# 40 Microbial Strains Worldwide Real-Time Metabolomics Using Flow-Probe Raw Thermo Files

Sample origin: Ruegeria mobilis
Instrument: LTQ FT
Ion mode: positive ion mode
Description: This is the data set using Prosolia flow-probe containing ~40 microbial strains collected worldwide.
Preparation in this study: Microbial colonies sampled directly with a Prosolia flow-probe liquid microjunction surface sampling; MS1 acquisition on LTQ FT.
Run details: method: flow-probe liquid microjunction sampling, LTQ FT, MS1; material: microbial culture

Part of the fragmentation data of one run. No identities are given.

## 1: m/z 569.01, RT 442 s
# +++ (25-60%)
449.74; 450.70; 452.80; 453.90; 500.65; 511.97; 531.91; 532.90; 549.86; 550.47; 551.20
# ++++ (above 60% of base peak)
451.82; 510.03; 511.04

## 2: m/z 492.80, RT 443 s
# +++ (25-60%)
373.97; 374.78; 375.89; 435.82; 446.94; 456.00; 456.98; 474.53; 475.14
# ++++ (above 60% of base peak)
376.78; 433.85; 434.89; 473.89; 476.18

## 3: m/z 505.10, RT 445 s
# +++ (25-60%)
271.84; 385.85; 386.81; 387.91; 388.82; 445.03; 446.91; 447.84; 467.95; 469.04; 488.14
# ++++ (above 60% of base peak)
445.92; 486.11; 487.12

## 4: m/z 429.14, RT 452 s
# ++ (5-25%)
359.71; 360.78; 367.84; 368.84; 392.92; 411.93
# +++ (25-60%)
312.76; 340.91; 369.89; 370.87; 371.88; 409.85; 410.89
# ++++ (above 60% of base peak)
358.56

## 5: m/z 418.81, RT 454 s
# ++ (5-25%)
301.86; 358.85; 375.04; 381.96
# +++ (25-60%)
300.80; 302.81; 306.14; 350.74; 361.84; 382.96; 399.96; 400.97
# ++++ (above 60% of base peak)
359.89; 360.93

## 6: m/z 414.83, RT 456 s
# ++ (5-25%)
296.82; 353.96; 354.94; 357.95; 378.00; 379.05
# +++ (25-60%)
298.86; 326.92; 344.67; 356.91; 395.93; 396.97
# ++++ (above 60% of base peak)
355.92; 385.03

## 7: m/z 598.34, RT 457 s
# +++ (25-60%)
479.80; 530.67; 538.91; 551.94; 561.01; 581.12
# ++++ (above 60% of base peak)
480.85; 481.84; 482.81; 539.84; 540.79; 561.96; 579.12; 580.09

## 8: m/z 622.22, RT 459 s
# +++ (25-60%)
502.87; 503.89; 554.72; 584.87; 585.91; 605.13
# ++++ (above 60% of base peak)
504.77; 505.87; 506.74; 562.76; 563.92; 564.95; 603.07; 604.12

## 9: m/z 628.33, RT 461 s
# +++ (25-60%)
560.65; 568.88; 569.89; 570.82; 581.93; 582.88; 591.09; 592.01; 611.24
# ++++ (above 60% of base peak)
510.68; 511.74; 512.66; 609.12; 610.20

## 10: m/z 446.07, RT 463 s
# +++ (25-60%)
271.89; 376.80; 378.72; 385.86; 388.97; 409.98
# ++++ (above 60% of base peak)
328.79; 329.86; 330.88; 386.85; 387.91; 427.00; 428.08; 429.07

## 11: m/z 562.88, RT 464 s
# +++ (25-60%)
443.81; 444.78; 447.80; 494.63; 504.84; 526.93; 533.49; 543.48; 544.16; 545.09
# ++++ (above 60% of base peak)
445.78; 446.74; 503.81; 525.98

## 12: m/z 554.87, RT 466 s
# +++ (25-60%)
435.88; 436.82; 439.90; 495.04; 497.83; 517.96; 518.97; 535.16
# ++++ (above 60% of base peak)
437.90; 438.82; 495.83; 496.87; 536.15; 537.14
